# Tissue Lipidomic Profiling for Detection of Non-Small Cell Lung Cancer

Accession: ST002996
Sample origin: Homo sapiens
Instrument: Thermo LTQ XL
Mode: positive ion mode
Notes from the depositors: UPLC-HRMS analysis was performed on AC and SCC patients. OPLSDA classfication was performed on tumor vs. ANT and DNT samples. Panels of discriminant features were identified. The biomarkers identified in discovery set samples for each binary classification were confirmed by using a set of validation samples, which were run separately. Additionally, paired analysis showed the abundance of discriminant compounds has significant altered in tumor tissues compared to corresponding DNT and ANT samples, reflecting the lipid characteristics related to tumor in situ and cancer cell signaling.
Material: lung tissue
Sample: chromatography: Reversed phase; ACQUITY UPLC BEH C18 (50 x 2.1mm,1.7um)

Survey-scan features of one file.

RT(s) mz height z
912 920.763 2.9e7 1
914 121.122 5.1e7 -
914 714.613 7.3e6 -
915 627.529 6.1e6 -
917 948.793 2.4e7 1
918 922.778 7.3e7 1
918 884.762 4.7e6 -
919 974.807 7.4e6 -
922 794.716 4.8e6 -
923 846.746 5.0e7 1
923 820.731 1.6e7 1
924 903.732 9.6e6 1
925 872.761 2.1e8 1
925 898.777 1.8e8 1
925 690.611 2.2e7 1
925 877.717 1.1e7 1
928 601.514 1.7e7 1
928 975.810 6.0e6 -
933 950.807 2.3e7 1
933 860.761 8.0e6 1
933 886.777 5.8e6 1
934 976.822 6.3e6 -
936 929.748 6.9e6 -
937 369.348 1.8e8 1
937 924.792 4.8e7 1
939 666.612 3.3e7 1
939 692.626 5.2e6 -
941 822.746 1.7e7 1
942 874.776 3.0e8 1
942 879.732 1.8e7 1
942 853.716 7.3e6 -
942 100.198 5.1e6 -
942 796.730 4.9e6 -
943 900.791 1.8e8 1
943 848.761 8.9e7 1
943 100.087 8.4e6 -
943 718.642 5.9e6 -
944 905.747 1.2e7 1
946 903.802 8.4e6 -
947 854.719 4.7e6 -
949 862.778 9.4e6 1
952 952.823 2.0e7 1
952 888.793 1.2e7 1
953 121.121 5.8e7 -
953 926.808 5.4e7 1
953 978.838 6.6e6 1
953 931.762 4.8e6 -
958 876.793 1.6e8 1
958 577.513 7.7e6 1
958 603.530 5.7e6 -
958 905.817 5.2e6 -
959 369.348 1.2e8 1
959 902.808 1.1e8 1
959 850.777 7.1e7 1
959 881.748 1.7e7 1
959 907.763 1.1e7 1
959 100.311 4.8e6 -
960 824.762 3.1e7 1
962 928.823 2.4e7 1
964 980.854 4.9e6 -
966 954.839 9.5e6 1
966 890.809 6.6e6 1
967 864.794 5.6e6 1
974 930.841 1.4e7 1
975 904.825 4.9e7 1
975 878.810 4.6e7 1
977 852.795 2.5e7 1
977 909.780 4.6e6 -
978 956.854 5.0e6 -
991 880.827 7.0e6 1
991 907.845 5.8e6 -
993 121.122 7.2e7 -
1065 121.122 8.5e7 -
1065 103.112 2.3e7 -
